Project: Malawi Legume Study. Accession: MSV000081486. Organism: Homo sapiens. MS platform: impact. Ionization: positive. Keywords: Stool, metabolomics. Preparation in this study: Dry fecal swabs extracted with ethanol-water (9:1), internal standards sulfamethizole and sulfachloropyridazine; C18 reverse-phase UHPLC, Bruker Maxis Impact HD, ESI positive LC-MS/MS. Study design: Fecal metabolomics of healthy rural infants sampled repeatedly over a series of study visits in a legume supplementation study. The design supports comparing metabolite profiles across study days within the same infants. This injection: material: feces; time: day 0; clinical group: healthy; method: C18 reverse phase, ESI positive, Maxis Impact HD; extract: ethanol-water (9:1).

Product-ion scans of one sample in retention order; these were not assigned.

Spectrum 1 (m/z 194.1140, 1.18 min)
82.934 6
99.048 7
108.959 10
109.938 8
131.086 7
135.044 25
157.061 6
170.944 7
170.973 8
171.957 6
172.978 7
188.926 6
190.966 6
194.117 100

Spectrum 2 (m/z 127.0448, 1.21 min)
83.048 17
84.042 10
84.959 100
88.022 13
108.914 8
116.968 8
120.976 11

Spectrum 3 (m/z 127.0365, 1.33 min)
82.067 8
83.051 5
84.041 9
84.959 59
85.049 5
85.962 5
86.951 5
99.002 7
102.968 17
120.988 10
121.020 8
127.038 100

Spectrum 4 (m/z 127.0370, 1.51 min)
84.960 39
86.964 5
99.080 6
101.060 5
102.970 8
103.971 5
108.049 6
109.037 11
120.978 4
127.039 100

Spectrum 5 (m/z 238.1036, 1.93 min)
110.070 9
142.084 8
149.012 7
149.947 8
176.942 11
178.976 12
182.939 11
187.037 8
195.053 8
209.957 11
210.019 8
213.920 8
215.984 7
238.104 100

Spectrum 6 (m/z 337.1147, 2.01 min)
118.059 63
129.102 74
141.001 68
179.017 82
195.029 95
218.911 82
222.026 82
225.118 68
237.101 100
239.041 63
253.122 71
268.951 68
280.076 68
292.108 63

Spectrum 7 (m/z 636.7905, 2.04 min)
186.076 38
204.086 100
206.092 10
226.137 9
230.116 15
296.991 9
446.879 11
476.124 9
497.874 10
520.028 9
538.170 11
576.912 9
587.155 11
635.279 12

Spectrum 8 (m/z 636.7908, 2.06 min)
126.055 38
138.052 22
144.066 22
168.062 18
186.076 26
187.079 7
204.087 100
205.088 14
273.008 8
318.964 8
462.241 10
478.260 8
506.823 9
518.502 8

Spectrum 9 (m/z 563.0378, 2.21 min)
97.032 6
156.008 10
167.082 5
219.095 5
271.035 5
293.015 100
294.019 12
295.006 7
296.947 6
311.016 8
403.326 6
428.041 6
508.285 5
543.257 5

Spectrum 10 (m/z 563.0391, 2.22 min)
156.015 10
184.967 4
200.109 4
271.029 7
293.014 100
294.023 10
295.009 5
300.986 4
311.037 4
312.040 4
363.008 7
407.417 4
446.384 4
483.282 6

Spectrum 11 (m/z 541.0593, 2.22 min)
115.045 5
116.024 4
156.012 47
232.150 4
271.032 100
272.033 23
273.025 10
284.146 4
345.000 5
368.154 4
377.832 4
408.875 4
452.480 5
483.537 6

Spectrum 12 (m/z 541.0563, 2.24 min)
156.011 70
245.941 8
270.994 16
271.031 100
272.037 18
273.023 14
360.839 8
378.038 8
378.973 9
397.179 10
407.468 8
439.890 8
495.341 8
539.189 10
